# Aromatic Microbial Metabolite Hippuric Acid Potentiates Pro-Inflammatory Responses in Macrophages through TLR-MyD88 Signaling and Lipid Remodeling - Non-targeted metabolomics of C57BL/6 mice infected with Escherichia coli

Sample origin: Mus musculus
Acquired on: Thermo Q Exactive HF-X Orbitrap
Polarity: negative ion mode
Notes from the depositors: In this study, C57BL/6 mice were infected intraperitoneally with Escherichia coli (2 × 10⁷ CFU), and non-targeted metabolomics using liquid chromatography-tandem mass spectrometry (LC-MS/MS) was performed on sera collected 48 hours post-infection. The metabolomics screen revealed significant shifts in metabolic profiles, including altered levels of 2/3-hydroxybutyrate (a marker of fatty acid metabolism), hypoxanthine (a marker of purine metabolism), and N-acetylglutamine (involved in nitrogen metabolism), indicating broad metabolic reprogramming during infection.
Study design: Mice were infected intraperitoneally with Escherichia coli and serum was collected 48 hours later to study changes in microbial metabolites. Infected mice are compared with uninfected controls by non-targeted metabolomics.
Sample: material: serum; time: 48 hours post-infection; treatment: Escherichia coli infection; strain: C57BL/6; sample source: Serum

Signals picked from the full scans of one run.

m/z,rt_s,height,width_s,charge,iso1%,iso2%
207.1027,101,3.0e5,23,-,-,-
138.0560,101,2.7e5,13,-,-,-
139.0229,101,2.6e5,11,-,-,-
107.0502,102,8.1e5,20,-,-,-
227.1290,102,5.0e5,13,-,-,-
297.1529,102,3.8e5,10,-,-,-
243.1240,102,3.3e5,9,-,-,-
281.2125,103,2.7e5,18,-,-,-
273.1712,103,2.2e5,17,-,-,-
141.0921,104,3.0e6,15,-,-,-
129.0920,104,1.3e6,138,-,-,-
99.0451,104,1.1e6,23,-,-,-
186.1136,104,1.1e6,18,-,-,-
763.5623,104,8.6e5,21,1,54,-
157.0868,104,4.2e5,9,-,-,-
526.2948,104,4.2e5,21,-,-,-
196.0252,104,3.2e5,30,-,-,-
182.0459,105,2.4e6,16,1,14,-
498.2631,105,1.5e6,18,1,38,-
255.1142,105,8.2e5,17,-,-,-
171.1026,105,7.6e5,27,-,-,-
502.2945,105,5.2e5,19,-,-,-
113.0607,105,4.6e5,23,-,-,-
158.1267,105,3.5e5,29,-,-,-
297.1344,105,2.9e5,12,-,-,-
69.8161,105,2.4e5,16,-,-,-
69.8156,105,2.2e5,18,-,-,-
238.1087,105,2.2e5,8,-,-,-
227.0927,105,2.1e5,4,-,-,-
605.3299,106,3.1e6,15,1,14,-
391.2857,106,2.5e6,18,1,34,-
480.3098,106,1.9e6,15,1,25,-
606.3435,106,1.7e6,17,1,32,-
283.1914,106,1.7e6,16,1,18,-
508.2598,106,1.3e6,19,1,35,-
152.9957,106,1.1e6,9,-,-,-
484.2600,106,8.6e5,18,-,-,-
249.1500,106,5.9e5,19,-,-,-
169.0870,106,4.7e5,28,-,-,-
215.0926,106,3.7e5,18,-,-,-
